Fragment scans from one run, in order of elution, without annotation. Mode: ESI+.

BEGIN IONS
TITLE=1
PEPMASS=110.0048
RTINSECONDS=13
82.007 73
83.011 11
86.987 77
87.995 14
94.024 13
96.985 8
100.019 90
101.023 24
105.000 71
110.004 100
END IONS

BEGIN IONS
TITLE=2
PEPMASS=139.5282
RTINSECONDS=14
75.039 5
82.010 7
85.027 5
95.057 5
97.007 5
97.023 5
106.011 6
107.068 8
110.010 7
112.018 5
112.891 8
119.015 21
121.037 18
122.042 4
123.051 100
127.040 5
127.885 4
128.020 16
129.028 6
133.040 6
134.991 6
137.028 26
END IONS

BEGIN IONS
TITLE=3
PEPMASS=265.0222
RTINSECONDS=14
144.980 20
155.018 8
158.994 38
162.990 7
168.047 7
170.995 17
171.997 8
174.047 12
174.990 10
177.008 32
177.047 10
183.046 11
189.007 26
192.051 46
192.998 12
230.098 24
246.050 8
248.053 10
248.112 100
249.114 12
255.042 10
265.020 13
END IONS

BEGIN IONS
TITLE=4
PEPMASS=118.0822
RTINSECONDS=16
100.072 13
101.055 28
102.057 5
105.017 3
118.083 100
END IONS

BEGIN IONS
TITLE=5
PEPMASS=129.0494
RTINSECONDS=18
84.039 6
84.078 9
85.022 5
100.072 8
101.001 7
111.041 10
112.035 6
112.085 7
119.016 12
124.007 7
126.032 5
129.049 100
END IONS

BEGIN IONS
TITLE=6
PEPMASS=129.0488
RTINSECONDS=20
84.038 24
84.075 4
111.007 3
111.070 4
129.049 100
END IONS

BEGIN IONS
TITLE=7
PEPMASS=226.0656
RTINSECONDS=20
99.039 6
127.113 10
130.053 7
136.927 6
137.076 9
139.038 11
147.111 6
149.054 11
162.036 10
163.059 5
163.112 6
170.029 6
179.029 10
184.090 9
195.075 6
199.035 7
204.111 9
214.923 6
226.065 100
END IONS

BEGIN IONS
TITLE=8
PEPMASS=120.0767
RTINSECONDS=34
78.982 11
120.076 100
END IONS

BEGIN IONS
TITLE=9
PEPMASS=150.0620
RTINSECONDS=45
105.029 41
122.014 28
130.023 22
131.078 17
132.000 16
150.059 100
END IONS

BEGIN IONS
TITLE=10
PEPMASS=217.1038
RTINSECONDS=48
105.031 5
160.987 5
172.941 6
186.052 7
194.940 7
195.046 7
195.912 5
217.102 100
END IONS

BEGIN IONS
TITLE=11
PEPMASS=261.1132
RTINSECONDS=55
137.022 57
144.955 93
173.965 100
197.133 57
208.963 64
218.049 57
253.876 64
END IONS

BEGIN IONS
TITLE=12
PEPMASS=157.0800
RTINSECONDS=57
106.988 6
114.963 6
116.968 8
140.987 12
157.079 100
END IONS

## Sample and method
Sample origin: Homo sapiens
Acquired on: maXis
Run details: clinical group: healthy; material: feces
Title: DrugMetabolism
